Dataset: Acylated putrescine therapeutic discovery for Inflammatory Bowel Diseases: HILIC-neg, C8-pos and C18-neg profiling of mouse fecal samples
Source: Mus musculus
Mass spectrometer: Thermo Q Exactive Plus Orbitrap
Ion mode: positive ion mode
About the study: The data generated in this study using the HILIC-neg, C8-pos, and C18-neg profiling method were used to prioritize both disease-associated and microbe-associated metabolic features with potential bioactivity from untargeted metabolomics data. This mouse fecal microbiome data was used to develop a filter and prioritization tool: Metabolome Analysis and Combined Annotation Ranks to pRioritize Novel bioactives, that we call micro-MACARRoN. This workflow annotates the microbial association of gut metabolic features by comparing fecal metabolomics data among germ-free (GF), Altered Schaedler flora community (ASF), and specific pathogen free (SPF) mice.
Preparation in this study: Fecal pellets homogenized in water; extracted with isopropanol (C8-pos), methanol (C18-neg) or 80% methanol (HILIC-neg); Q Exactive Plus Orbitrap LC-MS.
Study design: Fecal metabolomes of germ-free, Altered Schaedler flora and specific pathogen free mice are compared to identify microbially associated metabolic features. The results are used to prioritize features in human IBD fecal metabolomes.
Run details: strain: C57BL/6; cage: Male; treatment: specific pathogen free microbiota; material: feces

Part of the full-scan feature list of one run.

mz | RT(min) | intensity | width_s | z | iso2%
370.295 | 4.52 | 9.2e6 | 7 | 1 | -
441.372 | 4.52 | 3.1e6 | 4 | 1 | -
313.273 | 4.54 | 3.4e6 | 5 | 1 | -
236.071 | 4.57 | 8.6e6 | 11 | 1 | 5
634.452 | 4.57 | 2.2e6 | 8 | - | -
497.360 | 4.59 | 3.1e6 | 4 | - | -
344.315 | 4.59 | 2.4e6 | 4 | 1 | -
467.313 | 4.66 | 1.1e7 | 6 | 1 | 6
375.250 | 4.67 | 2.4e7 | 4 | 1 | 3
325.234 | 4.67 | 5.1e7 | 5 | 1 | -
303.253 | 4.67 | 3.6e7 | 3 | 1 | 2
353.268 | 4.67 | 1.9e7 | 4 | 1 | 3
320.279 | 4.67 | 5.4e6 | 3 | 1 | 2
427.320 | 4.67 | 4.3e6 | 3 | 1 | 4
462.357 | 4.67 | 2.4e6 | 4 | 1 | 6
285.242 | 4.67 | 2.7e7 | 3 | 1 | 2
627.480 | 4.67 | 7.4e6 | 3 | 1 | 9
520.339 | 4.70 | 2.3e7 | 3 | 1 | 5
265.252 | 4.70 | 7.3e6 | 4 | 1 | 2
283.263 | 4.71 | 2.4e7 | 4 | 1 | 2
323.255 | 4.71 | 7.7e6 | 4 | 1 | 3
318.300 | 4.71 | 3.6e6 | 4 | 1 | -
507.271 | 4.75 | 3.6e6 | 4 | 1 | 7
502.316 | 4.75 | 4.8e7 | 4 | 1 | 6
485.290 | 4.75 | 2.5e7 | 4 | 1 | 6
516.332 | 4.76 | 6.1e6 | 3 | 1 | -
543.343 | 4.76 | 5.8e6 | 4 | - | -
468.389 | 4.76 | 3.0e6 | 7 | 1 | 5
424.363 | 4.76 | 2.9e6 | 7 | 1 | -
358.368 | 4.79 | 9.9e6 | 4 | 1 | 3
236.071 | 4.82 | 8.1e6 | 12 | - | -
352.321 | 4.86 | 3.8e6 | 6 | 1 | 3
496.339 | 4.86 | 5.0e7 | 4 | 1 | 5
324.289 | 4.86 | 3.6e7 | 4 | 1 | 3
346.271 | 4.86 | 1.5e7 | 4 | 1 | -
518.321 | 4.86 | 5.0e6 | 3 | 1 | -
454.292 | 4.88 | 2.5e6 | 4 | 1 | -
317.268 | 4.95 | 3.3e6 | 3 | 1 | 3
299.258 | 4.95 | 2.2e6 | 4 | 1 | -
393.240 | 4.95 | 3.7e6 | 8 | 1 | -
355.284 | 4.96 | 2.2e8 | 4 | 1 | 3
377.266 | 4.96 | 1.7e8 | 6 | 1 | 3
372.311 | 4.96 | 7.7e7 | 4 | 1 | 3
386.326 | 4.96 | 9.5e6 | 6 | 1 | -
420.331 | 4.96 | 4.3e6 | 6 | - | -
281.247 | 4.96 | 2.6e6 | 4 | 1 | -
430.389 | 4.96 | 2.2e6 | 4 | 1 | 8
731.542 | 4.96 | 2.2e6 | 5 | - | -
263.237 | 4.96 | 8.0e7 | 4 | 1 | 2
337.273 | 4.96 | 7.3e7 | 4 | 1 | 3
245.226 | 4.96 | 2.2e7 | 4 | 1 | 2
734.573 | 4.96 | 1.1e7 | 3 | 1 | -
739.528 | 4.96 | 7.7e6 | 4 | 1 | 11
398.307 | 4.96 | 5.5e6 | 6 | 1 | 4
412.322 | 4.97 | 3.3e6 | 6 | - | -
336.326 | 4.97 | 3.0e6 | 7 | 1 | -
733.577 | 4.97 | 2.5e6 | 3 | - | -
300.289 | 5.03 | 4.3e6 | 4 | 1 | 2
522.355 | 5.04 | 2.6e7 | 4 | 1 | 5
544.337 | 5.05 | 2.8e6 | 3 | 1 | 6
296.258 | 5.06 | 1.5e7 | 3 | 1 | 2
301.214 | 5.06 | 5.1e6 | 3 | 1 | 2
323.195 | 5.06 | 2.7e6 | 4 | 1 | -
256.263 | 5.07 | 5.2e7 | 5 | 1 | 1
278.245 | 5.07 | 6.0e6 | 5 | 1 | -
279.232 | 5.07 | 2.2e6 | 5 | 1 | -
391.320 | 5.08 | 2.4e6 | 6 | 1 | 5
236.071 | 5.11 | 6.4e6 | 9 | 1 | -
510.355 | 5.14 | 4.8e7 | 4 | 1 | 5
471.344 | 5.14 | 4.9e6 | 4 | 1 | 5
532.337 | 5.14 | 3.7e6 | 4 | 1 | 5
566.348 | 5.16 | 2.7e6 | 4 | 1 | -
388.322 | 5.19 | 3.9e6 | 3 | 1 | -
374.307 | 5.19 | 8.0e6 | 11 | - | -
362.326 | 5.20 | 8.2e6 | 10 | - | -
714.514 | 5.21 | 2.5e6 | 6 | - | -
353.266 | 5.21 | 3.1e8 | 8 | 1 | 3
686.573 | 5.21 | 3.8e7 | 7 | 1 | -
685.548 | 5.21 | 1.2e7 | 7 | - | -
326.305 | 5.21 | 9.8e6 | 4 | 1 | -
685.577 | 5.21 | 9.6e6 | 7 | - | -
690.532 | 5.21 | 6.5e6 | 6 | - | -
438.297 | 5.21 | 2.6e6 | 4 | 1 | -
516.399 | 5.23 | 3.3e6 | 2 | - | -
683.542 | 5.23 | 1.3e8 | 6 | - | -
691.528 | 5.23 | 2.7e7 | 6 | 1 | 10
680.534 | 5.23 | 5.9e6 | 3 | 1 | -
415.236 | 5.23 | 3.2e6 | 9 | - | -
331.284 | 5.24 | 2.1e9 | 5 | 1 | 3
313.273 | 5.24 | 1.1e9 | 5 | 1 | 2
348.310 | 5.24 | 5.6e8 | 5 | 1 | 2
239.237 | 5.24 | 7.7e7 | 5 | 1 | 2
221.226 | 5.24 | 9.8e6 | 5 | 1 | -
271.263 | 5.24 | 9.2e6 | 5 | 1 | -
332.266 | 5.24 | 2.8e6 | 5 | - | -
684.546 | 5.25 | 5.4e7 | 6 | - | -
257.247 | 5.25 | 3.1e7 | 5 | 1 | -
515.396 | 5.25 | 8.5e6 | 3 | 2 | -
681.036 | 5.25 | 4.5e6 | 3 | 1 | -
654.331 | 5.25 | 3.4e6 | 4 | 1 | -
316.282 | 5.25 | 2.7e6 | 5 | - | -
369.239 | 5.26 | 6.3e6 | 9 | - | -
745.513 | 5.26 | 5.4e6 | 6 | 1 | 15
688.579 | 5.27 | 5.1e6 | 7 | - | -
713.510 | 5.28 | 5.9e6 | 6 | - | -
373.311 | 5.29 | 2.2e6 | 6 | - | -
709.559 | 5.32 | 1.4e7 | 3 | - | -
712.589 | 5.32 | 9.0e6 | 3 | 1 | 12
711.593 | 5.32 | 2.2e6 | 3 | - | -
388.341 | 5.33 | 2.5e6 | 3 | 1 | -
357.299 | 5.33 | 1.3e8 | 4 | 1 | 3
339.289 | 5.33 | 4.6e7 | 4 | 1 | -
265.252 | 5.33 | 1.9e7 | 4 | 1 | 2
374.326 | 5.33 | 1.8e7 | 4 | 1 | 3
710.562 | 5.33 | 5.8e6 | 4 | 1 | -
247.242 | 5.33 | 3.0e6 | 4 | 1 | -
346.274 | 5.34 | 9.7e6 | 3 | 1 | 5
400.322 | 5.34 | 2.7e6 | 3 | 1 | -
379.281 | 5.35 | 5.8e7 | 5 | 1 | 3
716.548 | 5.35 | 3.1e6 | 3 | - | -
717.544 | 5.35 | 1.4e7 | 3 | 1 | 10
743.560 | 5.36 | 4.5e6 | 3 | 1 | -
322.274 | 5.37 | 8.5e6 | 4 | 1 | 3
379.263 | 5.37 | 4.2e6 | 5 | 1 | -
405.278 | 5.37 | 3.5e6 | 3 | 1 | -
943.714 | 5.37 | 3.3e6 | 3 | - | -
393.278 | 5.37 | 2.4e6 | 3 | 1 | -
599.434 | 5.38 | 1.3e7 | 4 | 1 | 8
327.229 | 5.38 | 5.2e6 | 4 | - | -
298.274 | 5.39 | 3.0e7 | 3 | 1 | 2
303.229 | 5.39 | 2.2e7 | 3 | 1 | 2
319.194 | 5.39 | 4.1e6 | 6 | 1 | -
445.367 | 5.39 | 2.2e6 | 5 | 1 | -
428.316 | 5.39 | 2.2e6 | 4 | 1 | -
485.360 | 5.40 | 2.4e6 | 4 | 1 | -
325.211 | 5.41 | 9.6e6 | 6 | 1 | -
546.353 | 5.41 | 8.0e6 | 4 | - | -
605.451 | 5.41 | 4.1e6 | 5 | - | -
621.416 | 5.41 | 4.1e6 | 7 | 1 | 7
363.253 | 5.42 | 3.8e7 | 6 | 1 | 3
311.294 | 5.43 | 5.7e6 | 4 | - | -
524.371 | 5.43 | 2.7e7 | 4 | 1 | 5
482.324 | 5.45 | 3.9e6 | 4 | 1 | 4
273.257 | 5.46 | 2.4e6 | 4 | 1 | -
408.308 | 5.52 | 6.9e6 | 4 | 1 | 4
417.368 | 5.52 | 2.3e6 | 4 | 1 | 4
485.360 | 5.54 | 4.3e6 | 3 | 1 | 5
367.282 | 5.55 | 2.1e7 | 5 | 1 | 3
345.300 | 5.55 | 1.1e7 | 5 | 1 | 3
362.326 | 5.55 | 4.6e6 | 5 | 1 | -
327.289 | 5.55 | 4.5e6 | 5 | - | -
427.357 | 5.56 | 6.5e6 | 4 | 1 | 5
739.500 | 5.56 | 2.6e6 | 6 | 1 | 13
445.367 | 5.57 | 4.6e6 | 6 | 1 | 6
550.387 | 5.58 | 4.2e6 | 4 | 1 | -
551.434 | 5.61 | 6.4e6 | 3 | 1 | 7
301.211 | 5.61 | 3.5e6 | 4 | 1 | -
329.245 | 5.62 | 3.1e6 | 3 | 1 | 3
256.263 | 5.62 | 2.8e6 | 34 | - | -
324.289 | 5.62 | 4.1e6 | 4 | 1 | -
226.180 | 5.65 | 2.5e6 | 18 | 1 | -
401.341 | 5.65 | 5.0e6 | 4 | 1 | 4
377.268 | 5.66 | 4.0e6 | 6 | 1 | -
244.191 | 5.66 | 3.7e6 | 4 | 1 | -
441.334 | 5.66 | 3.6e6 | 5 | 1 | 4
228.196 | 5.66 | 1.2e7 | 5 | 1 | 1
337.271 | 5.66 | 5.1e6 | 4 | 1 | 3
242.211 | 5.66 | 3.3e6 | 5 | 1 | -
408.308 | 5.67 | 5.7e6 | 5 | - | -
339.287 | 5.67 | 3.0e6 | 4 | 1 | -
284.295 | 5.69 | 6.5e7 | 5 | 1 | 2
306.276 | 5.69 | 9.2e6 | 6 | 1 | 2
236.071 | 5.70 | 6.6e6 | 9 | - | -
327.227 | 5.78 | 7.9e6 | 3 | 1 | 2
603.465 | 5.78 | 6.3e6 | 3 | 1 | 8
625.447 | 5.78 | 3.4e6 | 3 | 1 | 8
321.210 | 5.78 | 2.6e6 | 5 | 1 | -
407.293 | 5.79 | 5.5e6 | 2 | 1 | -
421.308 | 5.79 | 2.2e6 | 2 | 1 | -
466.329 | 5.81 | 3.7e6 | 4 | 1 | -
747.591 | 5.81 | 2.8e7 | 3 | 1 | 11
746.594 | 5.81 | 6.4e6 | 3 | - | -
783.662 | 5.81 | 4.8e6 | 2 | 1 | -
401.342 | 5.81 | 2.9e6 | 9 | - | -
402.338 | 5.82 | 1.1e7 | 9 | 1 | -
679.517 | 5.82 | 2.2e6 | 3 | 1 | -
742.636 | 5.84 | 2.9e7 | 7 | - | -
310.310 | 5.84 | 7.9e6 | 6 | 1 | -
249.257 | 5.86 | 8.4e6 | 5 | - | -
299.294 | 5.86 | 5.2e6 | 5 | 1 | -
359.315 | 5.86 | 1.5e9 | 5 | 1 | 3
376.342 | 5.86 | 6.9e8 | 5 | 1 | 3
341.305 | 5.86 | 5.8e8 | 5 | 1 | 3
381.297 | 5.86 | 3.0e8 | 8 | 1 | 3
739.605 | 5.86 | 1.3e8 | 6 | 1 | 11
267.268 | 5.86 | 5.2e7 | 5 | 1 | -
285.278 | 5.86 | 1.7e7 | 5 | 1 | -
397.271 | 5.86 | 6.5e6 | 9 | 1 | -
557.443 | 5.86 | 5.0e6 | 3 | 2 | -
736.596 | 5.86 | 4.3e6 | 3 | 2 | -
744.642 | 5.86 | 4.0e6 | 7 | - | -
769.573 | 5.86 | 3.7e6 | 7 | - | -
743.639 | 5.88 | 1.3e7 | 7 | - | -
741.640 | 5.88 | 6.2e6 | 6 | - | -
307.263 | 5.89 | 1.0e7 | 4 | 1 | 3
391.360 | 5.89 | 2.8e6 | 10 | - | -
324.289 | 5.90 | 8.6e6 | 5 | 1 | -
390.357 | 5.92 | 1.1e7 | 10 | - | -
416.353 | 5.92 | 4.1e6 | 6 | - | -
415.357 | 5.95 | 4.7e6 | 5 | - | -
460.414 | 5.96 | 1.2e7 | 4 | 1 | 6
391.284 | 6.04 | 2.8e7 | 4 | 1 | 4
413.266 | 6.04 | 7.7e6 | 4 | 1 | 4
422.326 | 6.04 | 2.5e6 | 4 | 1 | 4
336.326 | 6.06 | 6.1e6 | 4 | 1 | 3
369.352 | 6.11 | 6.7e6 | 5 | 1 | -
371.315 | 6.14 | 4.0e6 | 4 | 1 | 3
429.373 | 6.16 | 1.2e7 | 5 | 1 | 5
478.425 | 6.16 | 3.2e6 | 5 | 1 | 6
469.365 | 6.16 | 1.1e7 | 4 | 1 | 5
468.357 | 6.16 | 2.2e6 | 4 | - | -
463.318 | 6.20 | 6.8e6 | 4 | 1 | 5
423.326 | 6.20 | 5.4e6 | 5 | 1 | 5
415.357 | 6.20 | 2.4e6 | 6 | 1 | -
331.260 | 6.27 | 1.4e7 | 5 | 1 | 3
417.372 | 6.27 | 3.1e6 | 4 | 1 | 6
439.354 | 6.27 | 2.8e6 | 3 | 1 | 4
309.278 | 6.28 | 1.3e8 | 4 | 1 | 2
326.305 | 6.28 | 1.2e8 | 4 | 1 | 2
263.237 | 6.28 | 2.6e7 | 4 | 1 | 2
245.226 | 6.28 | 7.7e6 | 4 | 1 | 2
353.266 | 6.28 | 3.5e6 | 29 | - | -
340.321 | 6.28 | 2.2e6 | 5 | 1 | -
427.357 | 6.30 | 7.3e6 | 4 | 1 | -
449.339 | 6.30 | 3.5e6 | 3 | 1 | -
365.302 | 6.33 | 4.5e6 | 4 | 1 | -
367.318 | 6.35 | 1.4e7 | 4 | 1 | 3
345.336 | 6.35 | 6.3e6 | 4 | 1 | -
362.362 | 6.35 | 3.2e6 | 4 | - | -
312.326 | 6.37 | 4.6e6 | 4 | 1 | -
488.446 | 6.40 | 3.3e6 | 4 | 1 | 7
597.412 | 6.44 | 5.6e6 | 4 | - | -
451.354 | 6.45 | 3.7e6 | 4 | 1 | 4
592.457 | 6.45 | 2.4e6 | 5 | 1 | 9
598.416 | 6.45 | 2.2e6 | 5 | 1 | -
429.372 | 6.45 | 1.1e7 | 5 | 1 | 5
376.297 | 6.49 | 2.4e6 | 6 | 1 | 9
338.341 | 6.49 | 3.3e8 | 5 | 1 | 3
360.323 | 6.49 | 5.0e7 | 5 | 1 | 3
675.676 | 6.49 | 3.9e7 | 3 | 1 | 13
369.384 | 6.49 | 1.8e7 | 5 | 1 | 4
697.658 | 6.49 | 1.1e7 | 3 | 1 | 11
701.618 | 6.49 | 1.1e7 | 4 | 1 | 15
551.424 | 6.49 | 3.7e6 | 6 | 1 | -
321.315 | 6.50 | 3.0e6 | 5 | 1 | -
746.663 | 6.52 | 3.8e6 | 4 | 1 | 14
431.388 | 6.53 | 5.2e6 | 4 | 1 | -
369.336 | 6.53 | 4.3e6 | 4 | 1 | -
622.444 | 6.54 | 6.0e7 | 4 | 1 | 8
409.329 | 6.54 | 2.3e7 | 4 | 1 | -
488.446 | 6.54 | 2.2e7 | 4 | 1 | 6
387.347 | 6.54 | 1.6e7 | 4 | 1 | 4
404.373 | 6.54 | 1.1e7 | 4 | 1 | 4
644.426 | 6.54 | 2.4e6 | 4 | 1 | 9
352.321 | 6.54 | 2.3e6 | 4 | 1 | -
428.352 | 6.55 | 2.3e6 | 8 | 1 | -
410.318 | 6.56 | 2.7e6 | 8 | - | -
581.461 | 6.57 | 2.2e6 | 5 | 1 | -
419.315 | 6.59 | 1.1e7 | 12 | 1 | 5
585.412 | 6.59 | 1.0e7 | 5 | 1 | 9
323.294 | 6.59 | 6.4e6 | 5 | 1 | 3
580.457 | 6.59 | 5.6e6 | 5 | - | -
340.321 | 6.59 | 5.5e6 | 4 | 1 | 3
383.367 | 6.59 | 4.0e6 | 5 | 1 | -
281.247 | 6.59 | 2.5e6 | 4 | 1 | -
263.237 | 6.59 | 2.3e6 | 4 | 1 | -
411.325 | 6.62 | 4.5e6 | 4 | 1 | 4
441.297 | 6.62 | 3.2e6 | 11 | - | -
592.457 | 6.62 | 2.2e6 | 4 | 1 | -
597.412 | 6.62 | 4.6e6 | 4 | 1 | -
311.294 | 6.73 | 7.8e6 | 4 | 1 | 3
393.315 | 6.73 | 3.5e6 | 4 | 1 | 4
328.321 | 6.75 | 3.3e6 | 4 | - | -
450.431 | 6.75 | 2.7e6 | 4 | 1 | 6
594.473 | 6.81 | 1.4e7 | 5 | - | -
397.383 | 6.81 | 1.1e7 | 5 | 1 | 5
569.433 | 6.81 | 3.0e6 | 6 | - | -
653.454 | 6.81 | 2.4e6 | 9 | 1 | -
567.420 | 6.81 | 2.3e6 | 5 | - | -
599.446 | 6.82 | 4.2e6 | 4 | 1 | 12
423.326 | 6.82 | 3.1e6 | 5 | - | -
424.333 | 6.82 | 2.3e6 | 5 | - | -
595.476 | 6.83 | 5.2e6 | 5 | - | -
425.341 | 6.83 | 4.8e6 | 4 | 1 | 4
433.331 | 6.83 | 3.8e6 | 8 | 1 | 5
599.428 | 6.83 | 2.3e7 | 6 | 1 | -
568.427 | 6.90 | 3.4e6 | 11 | - | -
551.425 | 6.91 | 7.0e6 | 4 | 1 | 10
397.346 | 6.98 | 4.1e6 | 4 | 1 | 3
400.378 | 6.98 | 2.4e6 | 4 | 1 | 4
601.444 | 7.01 | 6.0e6 | 5 | 1 | 9
596.488 | 7.01 | 2.4e6 | 5 | 1 | 11
479.386 | 7.02 | 3.1e6 | 6 | - | -
373.367 | 7.03 | 6.1e6 | 4 | 1 | 4
390.394 | 7.03 | 4.6e6 | 4 | 1 | 4
439.393 | 7.03 | 4.4e6 | 5 | 1 | 7
395.349 | 7.03 | 1.6e7 | 4 | 1 | 2
340.357 | 7.05 | 9.0e6 | 4 | 1 | 3
236.071 | 7.10 | 7.9e6 | 67 | - | -
516.477 | 7.10 | 4.9e6 | 4 | 1 | 8
366.373 | 7.14 | 6.5e6 | 4 | 1 | 3
421.365 | 7.14 | 4.4e6 | 4 | 1 | 4
431.352 | 7.18 | 4.4e6 | 4 | 1 | 5
407.328 | 7.18 | 3.4e6 | 4 | 1 | -
385.346 | 7.19 | 2.0e7 | 4 | 1 | 4
437.360 | 7.21 | 4.0e6 | 4 | 1 | 4
540.535 | 7.21 | 2.4e6 | 6 | 1 | 9
585.443 | 7.21 | 2.8e6 | 10 | 3 | -
551.425 | 7.21 | 2.5e6 | 5 | 1 | 10
868.646 | 7.21 | 2.3e6 | 9 | 2 | -
397.346 | 7.22 | 2.8e6 | 4 | 1 | -
585.108 | 7.23 | 2.8e6 | 9 | 1 | -
663.492 | 7.25 | 2.6e6 | 8 | 3 | -
416.373 | 7.25 | 4.6e6 | 4 | 1 | -
429.372 | 7.26 | 1.9e7 | 4 | 1 | 6
599.446 | 7.26 | 2.4e6 | 8 | - | -
663.157 | 7.26 | 2.4e6 | 9 | - | -
469.365 | 7.27 | 7.9e6 | 4 | 1 | 6
568.427 | 7.27 | 2.3e6 | 8 | - | -
648.482 | 7.29 | 2.5e6 | 8 | 3 | -
409.346 | 7.32 | 2.7e6 | 4 | 1 | -
411.362 | 7.33 | 2.9e7 | 4 | 1 | 5
433.344 | 7.33 | 5.2e6 | 4 | 1 | 5
633.806 | 7.33 | 2.7e6 | 9 | 3 | -
619.131 | 7.34 | 2.2e6 | 10 | 3 | -
442.389 | 7.34 | 8.4e6 | 5 | 1 | 4
697.514 | 7.37 | 2.6e6 | 9 | - | -
897.667 | 7.37 | 2.3e6 | 10 | - | -
605.124 | 7.37 | 2.3e6 | 10 | - | -
898.168 | 7.38 | 2.4e6 | 10 | 1 | -
604.456 | 7.39 | 3.5e6 | 10 | 3 | -
682.504 | 7.39 | 2.5e6 | 9 | - | -
697.180 | 7.39 | 2.3e6 | 9 | - | -
682.839 | 7.41 | 2.8e6 | 9 | 1 | -
667.829 | 7.44 | 2.7e6 | 9 | 3 | -
399.362 | 7.44 | 6.6e7 | 4 | 1 | 5
421.344 | 7.44 | 9.7e6 | 4 | 1 | 4
653.154 | 7.47 | 3.1e6 | 8 | 3 | -
531.408 | 7.48 | 3.1e6 | 4 | 1 | 7
746.212 | 7.48 | 2.4e6 | 8 | 1 | -
405.372 | 7.50 | 2.4e6 | 5 | 1 | -
551.425 | 7.51 | 5.0e6 | 5 | 1 | 8
638.478 | 7.51 | 2.8e6 | 9 | 3 | -
731.202 | 7.52 | 2.3e6 | 7 | 3 | -
411.362 | 7.52 | 4.3e7 | 5 | 1 | 5
623.803 | 7.52 | 4.9e6 | 9 | 3 | -
717.196 | 7.52 | 2.3e6 | 8 | - | -
926.687 | 7.52 | 2.2e6 | 8 | - | -
433.344 | 7.53 | 4.7e6 | 5 | 1 | 4
409.383 | 7.54 | 3.3e6 | 4 | - | -
716.527 | 7.54 | 3.0e6 | 7 | 3 | -
927.189 | 7.55 | 2.2e6 | 9 | 2 | -
599.445 | 7.55 | 4.4e6 | 5 | 1 | 12
569.434 | 7.55 | 4.4e6 | 4 | 1 | 8
701.852 | 7.55 | 2.8e6 | 8 | - | -
568.427 | 7.55 | 2.5e6 | 7 | - | -
430.389 | 7.57 | 6.7e6 | 4 | 1 | 4
702.186 | 7.57 | 3.0e6 | 9 | 3 | -
687.176 | 7.59 | 2.9e6 | 9 | 3 | -
672.501 | 7.62 | 3.4e6 | 10 | 1 | -
672.835 | 7.63 | 3.6e6 | 9 | 3 | -
658.494 | 7.64 | 2.3e6 | 9 | - | -
750.549 | 7.64 | 2.4e6 | 8 | - | -
456.404 | 7.66 | 5.3e6 | 3 | 1 | 4
750.884 | 7.66 | 2.8e6 | 7 | 3 | -
657.825 | 7.66 | 3.5e6 | 9 | 3 | -
735.874 | 7.67 | 2.6e6 | 8 | 3 | -
756.559 | 7.68 | 3.8e6 | 4 | 1 | 13
409.344 | 7.69 | 5.3e6 | 4 | - | -
387.362 | 7.69 | 4.5e6 | 4 | 1 | 4
734.577 | 7.69 | 2.8e6 | 5 | 1 | 11
423.380 | 7.69 | 2.3e6 | 4 | 1 | -
643.150 | 7.70 | 5.3e6 | 10 | 3 | -
568.566 | 7.70 | 5.3e6 | 4 | 1 | -
369.351 | 7.70 | 2.2e6 | 4 | 1 | -
416.364 | 7.70 | 7.6e6 | 4 | 1 | 6
721.199 | 7.70 | 3.0e6 | 8 | 3 | -
415.357 | 7.70 | 2.3e6 | 4 | - | -
413.377 | 7.72 | 1.9e8 | 4 | 1 | 5
435.359 | 7.72 | 2.0e7 | 5 | 1 | 5
825.748 | 7.72 | 9.3e6 | 3 | 1 | 20
847.730 | 7.72 | 2.5e6 | 3 | 1 | 21
706.858 | 7.72 | 4.0e6 | 8 | - | -
444.420 | 7.74 | 6.4e6 | 11 | - | -
691.848 | 7.74 | 3.6e6 | 9 | - | -
706.524 | 7.74 | 3.1e6 | 8 | - | -
707.192 | 7.74 | 2.7e6 | 8 | - | -
692.517 | 7.74 | 2.6e6 | 9 | - | -
784.907 | 7.75 | 2.4e6 | 7 | - | -
692.183 | 7.75 | 3.9e6 | 9 | - | -
